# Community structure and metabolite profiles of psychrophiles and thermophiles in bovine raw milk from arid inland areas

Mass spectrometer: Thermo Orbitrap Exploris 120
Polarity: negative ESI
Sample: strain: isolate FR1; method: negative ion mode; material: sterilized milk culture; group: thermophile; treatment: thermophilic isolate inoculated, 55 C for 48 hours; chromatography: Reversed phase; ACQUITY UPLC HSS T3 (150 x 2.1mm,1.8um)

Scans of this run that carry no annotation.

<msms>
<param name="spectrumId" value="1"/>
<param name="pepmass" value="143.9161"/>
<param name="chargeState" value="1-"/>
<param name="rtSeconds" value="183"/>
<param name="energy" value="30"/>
<m_z>99.9260 143.9163 128.1465 71.0136</m_z>
<h>100 29 6 5</h>
</msms>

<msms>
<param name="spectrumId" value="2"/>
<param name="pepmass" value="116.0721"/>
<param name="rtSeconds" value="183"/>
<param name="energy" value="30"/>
<m_z>116.0718 99.9259 73.0298 66.9451</m_z>
<h>100 28 22 15</h>
</msms>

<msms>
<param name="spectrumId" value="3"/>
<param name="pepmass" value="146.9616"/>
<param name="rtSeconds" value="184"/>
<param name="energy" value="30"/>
<m_z>118.9670 102.9341 44.9984 70.0213</m_z>
<h>100 53 31 21</h>
</msms>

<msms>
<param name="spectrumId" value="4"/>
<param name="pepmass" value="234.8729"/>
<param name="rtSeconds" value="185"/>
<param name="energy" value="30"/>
<m_z>234.8733 103.4893 124.5687 96.2220 93.2480 51.6074 128.2723</m_z>
<h>100 28 26 25 25 24 23</h>
</msms>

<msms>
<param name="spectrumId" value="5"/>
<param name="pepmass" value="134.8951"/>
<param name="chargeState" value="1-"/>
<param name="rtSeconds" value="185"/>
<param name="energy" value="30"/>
<m_z>134.8952 123.4395 64.6448 66.3571</m_z>
<h>100 9 8 8</h>
</msms>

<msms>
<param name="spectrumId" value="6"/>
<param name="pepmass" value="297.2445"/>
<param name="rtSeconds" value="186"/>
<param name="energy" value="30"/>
<m_z>297.2461 56.3928</m_z>
<h>100 29</h>
</msms>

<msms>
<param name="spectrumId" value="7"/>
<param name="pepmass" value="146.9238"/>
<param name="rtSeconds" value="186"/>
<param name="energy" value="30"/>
<m_z>118.9663 44.9985 102.9342 100.9189</m_z>
<h>100 44 25 22</h>
</msms>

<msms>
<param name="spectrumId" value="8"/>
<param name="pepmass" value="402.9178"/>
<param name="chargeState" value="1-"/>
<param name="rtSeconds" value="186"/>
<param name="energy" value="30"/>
<m_z>174.9570 288.9368 148.4503 253.5921 71.5401 108.5324</m_z>
<h>100 53 38 37 33 32</h>
</msms>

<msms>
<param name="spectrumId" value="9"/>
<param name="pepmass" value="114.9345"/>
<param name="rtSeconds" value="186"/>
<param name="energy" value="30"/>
<m_z>114.9347 102.9895 66.3125 58.4735 61.7136 44.5137</m_z>
<h>100 16 12 11 11 10</h>
</msms>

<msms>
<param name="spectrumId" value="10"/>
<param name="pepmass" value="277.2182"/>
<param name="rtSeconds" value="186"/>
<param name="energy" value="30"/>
<m_z>277.2186 89.1216 51.2073 131.9951 115.5045 52.8737</m_z>
<h>100 67 67 63 59 55</h>
</msms>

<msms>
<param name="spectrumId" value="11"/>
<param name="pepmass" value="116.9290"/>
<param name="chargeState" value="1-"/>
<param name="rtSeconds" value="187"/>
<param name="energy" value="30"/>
<m_z>116.9290 99.9261 73.0298</m_z>
<h>100 2 2</h>
</msms>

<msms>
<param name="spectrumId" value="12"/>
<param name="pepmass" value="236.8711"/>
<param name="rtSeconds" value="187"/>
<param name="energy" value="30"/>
<m_z>236.8718 70.9601 50.4967 56.7982 127.1562 222.3363</m_z>
<h>100 50 45 43 42 40</h>
</msms>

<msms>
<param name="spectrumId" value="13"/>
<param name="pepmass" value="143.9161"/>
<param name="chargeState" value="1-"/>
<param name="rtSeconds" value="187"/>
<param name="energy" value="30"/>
<m_z>99.9262 143.9161 123.1060</m_z>
<h>100 26 6</h>
</msms>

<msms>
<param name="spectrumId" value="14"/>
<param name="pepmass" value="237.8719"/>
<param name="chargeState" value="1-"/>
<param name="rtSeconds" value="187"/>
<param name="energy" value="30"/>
<m_z>237.8725 106.0276</m_z>
<h>100 32</h>
</msms>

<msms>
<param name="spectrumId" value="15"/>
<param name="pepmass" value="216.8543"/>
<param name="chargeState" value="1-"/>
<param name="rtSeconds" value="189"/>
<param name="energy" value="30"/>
<m_z>216.8550 151.5980 87.8484 79.6186</m_z>
<h>100 53 48 44</h>
</msms>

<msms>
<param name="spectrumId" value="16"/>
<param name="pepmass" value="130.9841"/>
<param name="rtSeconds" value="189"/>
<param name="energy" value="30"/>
<m_z>102.9893 89.2734 114.3423 90.6504 76.6677 67.5900 100.3256 98.4053 40.9019 63.8087</m_z>
<h>100 30 29 28 27 27 26 25 24 22</h>
</msms>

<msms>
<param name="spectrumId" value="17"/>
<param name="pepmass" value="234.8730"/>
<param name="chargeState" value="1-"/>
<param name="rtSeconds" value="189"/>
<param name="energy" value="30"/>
<m_z>234.8728 68.1183 118.3890 92.4670 65.1476</m_z>
<h>100 42 37 36 35</h>
</msms>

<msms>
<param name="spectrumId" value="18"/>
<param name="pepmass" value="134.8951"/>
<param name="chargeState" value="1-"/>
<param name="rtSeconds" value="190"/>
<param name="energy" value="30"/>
<m_z>134.8951 83.1854 54.4570</m_z>
<h>100 7 6</h>
</msms>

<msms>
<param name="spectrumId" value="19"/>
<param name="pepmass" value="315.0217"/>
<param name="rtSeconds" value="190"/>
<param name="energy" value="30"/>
<m_z>315.0226 269.0121 305.8549 68.8988</m_z>
<h>100 98 93 77</h>
</msms>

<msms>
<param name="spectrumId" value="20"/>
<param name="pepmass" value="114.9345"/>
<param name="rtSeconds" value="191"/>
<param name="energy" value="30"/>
<m_z>114.9344 102.9895 103.5615 71.1123 48.3467 95.0078 49.4488</m_z>
<h>100 27 13 13 12 12 11</h>
</msms>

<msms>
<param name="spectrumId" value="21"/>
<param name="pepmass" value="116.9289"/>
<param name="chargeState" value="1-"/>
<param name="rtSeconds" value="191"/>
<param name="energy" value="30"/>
<m_z>116.9290 99.9261 73.0298</m_z>
<h>100 2 2</h>
</msms>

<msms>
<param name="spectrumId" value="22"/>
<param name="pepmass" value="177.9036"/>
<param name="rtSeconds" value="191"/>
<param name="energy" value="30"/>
<m_z>177.9040 133.0529 135.9133 96.0905</m_z>
<h>100 54 53 52</h>
</msms>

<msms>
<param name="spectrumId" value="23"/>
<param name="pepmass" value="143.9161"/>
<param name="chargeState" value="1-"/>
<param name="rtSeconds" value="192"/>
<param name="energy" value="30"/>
<m_z>99.9261 143.9161 52.5838 45.4727 53.5630 58.2419</m_z>
<h>100 31 6 5 5 5</h>
</msms>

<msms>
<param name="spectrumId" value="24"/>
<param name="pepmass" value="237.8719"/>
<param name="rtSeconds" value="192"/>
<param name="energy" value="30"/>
<m_z>237.8724 211.1024 123.3484 98.5393 55.9240</m_z>
<h>100 32 32 32 30</h>
</msms>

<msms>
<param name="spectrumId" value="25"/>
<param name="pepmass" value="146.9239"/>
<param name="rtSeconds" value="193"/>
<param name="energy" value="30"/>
<m_z>118.9669 102.9342 44.9985 82.9509</m_z>
<h>100 71 43 29</h>
</msms>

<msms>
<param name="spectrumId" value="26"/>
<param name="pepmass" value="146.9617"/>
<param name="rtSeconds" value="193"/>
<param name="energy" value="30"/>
<m_z>118.9670 102.9340 109.7209 85.0950 81.3292</m_z>
<h>100 63 28 27 26</h>
</msms>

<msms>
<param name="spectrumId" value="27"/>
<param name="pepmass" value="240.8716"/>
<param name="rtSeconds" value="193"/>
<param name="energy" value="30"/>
<m_z>240.8725 60.0529 146.2792 125.6552</m_z>
<h>100 18 17 16</h>
</msms>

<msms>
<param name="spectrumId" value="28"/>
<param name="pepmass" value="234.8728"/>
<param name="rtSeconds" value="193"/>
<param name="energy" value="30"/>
<m_z>234.8733 88.6635 123.1632 141.9187</m_z>
<h>100 45 36 32</h>
</msms>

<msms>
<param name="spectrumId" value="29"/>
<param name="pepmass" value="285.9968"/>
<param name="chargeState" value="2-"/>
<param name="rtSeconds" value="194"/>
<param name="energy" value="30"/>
<m_z>246.0162 285.9983 464.7608 471.2457 146.0751 77.2032 78.6851 80.6361 349.4571 96.8696 299.0046 223.8037 474.0547</m_z>
<h>100 42 17 14 14 14 13 13 13 12 12 12 12</h>
</msms>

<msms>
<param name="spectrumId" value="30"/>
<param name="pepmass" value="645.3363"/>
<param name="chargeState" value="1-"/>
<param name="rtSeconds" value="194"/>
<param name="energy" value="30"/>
<m_z>645.3400 587.3384 462.5461 86.4711 360.4647 94.3624</m_z>
<h>100 36 29 26 25 25</h>
</msms>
